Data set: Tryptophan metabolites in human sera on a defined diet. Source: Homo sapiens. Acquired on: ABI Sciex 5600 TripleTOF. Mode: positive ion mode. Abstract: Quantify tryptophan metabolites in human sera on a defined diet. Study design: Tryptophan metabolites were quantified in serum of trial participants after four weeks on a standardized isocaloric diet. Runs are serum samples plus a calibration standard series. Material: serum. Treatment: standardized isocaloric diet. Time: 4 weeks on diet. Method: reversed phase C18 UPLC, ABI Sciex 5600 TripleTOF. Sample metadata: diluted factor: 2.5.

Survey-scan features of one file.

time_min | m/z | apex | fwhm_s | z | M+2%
15.60 | 295.184 | 1.4e2 | 23 | - | -
15.64 | 366.306 | 6.7e2 | 28 | - | -
15.64 | 327.266 | 4.6e2 | 18 | - | -
15.64 | 55.045 | 4.5e2 | 18 | - | -
15.64 | 399.315 | 4.1e2 | 39 | - | -
15.64 | 283.207 | 2.8e2 | 25 | - | -
15.64 | 139.124 | 2.8e2 | 23 | - | -
15.64 | 463.397 | 2.6e2 | 14 | - | -
15.64 | 495.453 | 2.5e2 | 14 | - | -
15.64 | 135.129 | 2.2e2 | 28 | - | -
15.64 | 191.199 | 2.1e2 | 16 | - | -
15.64 | 81.076 | 1.9e2 | 28 | - | -
15.64 | 115.085 | 1.6e2 | 16 | - | -
15.64 | 280.267 | 1.6e2 | 14 | - | -
15.64 | 188.073 | 1.3e2 | 78 | - | -
15.64 | 178.180 | 1.1e2 | 18 | - | -
15.64 | 92.044 | 1.0e2 | 55 | - | -
15.64 | 365.183 | 8.5e1 | 16 | - | -
15.64 | 147.129 | 7.2e1 | 25 | - | -
15.64 | 51.013 | 6.9e1 | 32 | - | -
15.68 | 427.358 | 8.1e2 | 21 | 1 | -
15.68 | 227.226 | 7.5e2 | 14 | - | -
15.68 | 185.172 | 7.3e2 | 14 | - | -
15.68 | 321.278 | 7.1e2 | 16 | - | -
15.68 | 380.254 | 7.0e2 | 11 | 1 | 65
15.68 | 305.280 | 6.8e2 | 14 | - | -
15.68 | 339.223 | 6.2e2 | 14 | - | -
15.68 | 171.155 | 6.1e2 | 14 | - | -
15.68 | 335.165 | 6.0e2 | 18 | 1 | -
15.68 | 157.138 | 5.2e2 | 14 | - | -
15.68 | 331.303 | 4.7e2 | 14 | - | -
15.68 | 468.446 | 4.3e2 | 14 | - | -
15.68 | 181.177 | 4.1e2 | 18 | - | -
15.68 | 409.344 | 4.0e2 | 12 | - | -
15.68 | 241.243 | 3.2e2 | 14 | - | -
15.68 | 163.164 | 3.2e2 | 21 | - | -
15.68 | 143.120 | 3.1e2 | 14 | - | -
15.68 | 153.142 | 3.1e2 | 18 | - | -
15.68 | 395.261 | 3.0e2 | 14 | - | -
15.68 | 442.355 | 3.0e2 | 30 | - | -
15.68 | 424.414 | 2.9e2 | 12 | - | -
15.68 | 149.147 | 2.8e2 | 16 | - | -
15.68 | 411.312 | 2.6e2 | 28 | - | -
15.68 | 341.219 | 2.5e2 | 18 | - | -
15.68 | 199.226 | 2.5e2 | 12 | - | -
15.68 | 177.181 | 2.2e2 | 14 | - | -
15.68 | 125.106 | 2.1e2 | 25 | - | -
15.68 | 455.374 | 2.1e2 | 25 | - | -
15.68 | 405.382 | 1.9e2 | 32 | - | -
15.68 | 141.177 | 1.8e2 | 12 | - | -
15.68 | 363.120 | 1.7e2 | 16 | - | -
15.68 | 127.160 | 1.6e2 | 9 | - | -
15.68 | 336.220 | 1.6e2 | 14 | - | -
15.68 | 151.162 | 1.6e2 | 11 | - | -
15.68 | 137.145 | 1.5e2 | 14 | - | -
15.68 | 368.345 | 1.5e2 | 16 | - | -
15.68 | 243.237 | 1.5e2 | 53 | - | -
15.68 | 315.290 | 1.4e2 | 18 | - | -
15.68 | 351.220 | 1.4e2 | 28 | - | -
15.68 | 205.217 | 1.4e2 | 11 | - | -
15.68 | 313.313 | 1.3e2 | 25 | - | -
15.68 | 401.389 | 1.2e2 | 60 | - | -
15.68 | 85.108 | 1.2e2 | 14 | - | -
15.68 | 161.148 | 1.1e2 | 44 | - | -
15.68 | 97.109 | 9.9e1 | 14 | - | -
15.68 | 197.174 | 9.7e1 | 28 | - | -
15.68 | 264.299 | 9.0e1 | 18 | - | -
15.68 | 350.294 | 7.7e1 | 14 | - | -
15.72 | 495.189 | 6.6e2 | 9 | - | -
15.72 | 214.206 | 4.4e2 | 11 | - | -
15.72 | 195.195 | 4.0e2 | 14 | - | -
15.72 | 167.160 | 3.4e2 | 14 | - | -
15.72 | 124.975 | 3.3e2 | 92 | - | -
15.72 | 293.173 | 2.9e2 | 21 | - | -
15.72 | 113.142 | 2.4e2 | 16 | - | -
15.72 | 129.103 | 2.4e2 | 14 | - | -
15.72 | 299.177 | 1.6e2 | 32 | - | -
15.72 | 223.231 | 1.6e2 | 14 | - | -
15.72 | 353.342 | 1.6e2 | 37 | - | -
15.72 | 393.259 | 1.5e2 | 25 | - | -
15.72 | 282.403 | 1.4e2 | 11 | - | -
15.72 | 291.300 | 1.4e2 | 16 | - | -
15.72 | 155.195 | 1.2e2 | 12 | - | -
15.72 | 179.162 | 1.0e2 | 21 | - | -
15.76 | 451.433 | 6.3e2 | 14 | - | -
15.76 | 415.407 | 4.6e2 | 11 | - | -
15.76 | 423.396 | 1.8e2 | 25 | - | -
15.76 | 371.210 | 1.4e2 | 9 | - | -
15.76 | 459.367 | 1.3e2 | 16 | - | -
15.76 | 311.184 | 1.1e2 | 18 | - | -
15.76 | 483.428 | 1.0e2 | 14 | - | -
15.79 | 393.134 | 3.7e2 | 11 | - | -
15.79 | 311.292 | 3.3e2 | 25 | - | -
15.79 | 98.969 | 3.3e2 | 44 | - | -
15.79 | 493.174 | 2.0e2 | 11 | - | -
15.79 | 489.384 | 1.8e2 | 16 | - | -
15.79 | 118.096 | 1.7e2 | 90 | - | -
15.79 | 164.161 | 1.3e2 | 23 | - | -
15.79 | 397.383 | 1.3e2 | 32 | - | -
15.79 | 271.148 | 1.2e2 | 37 | - | -
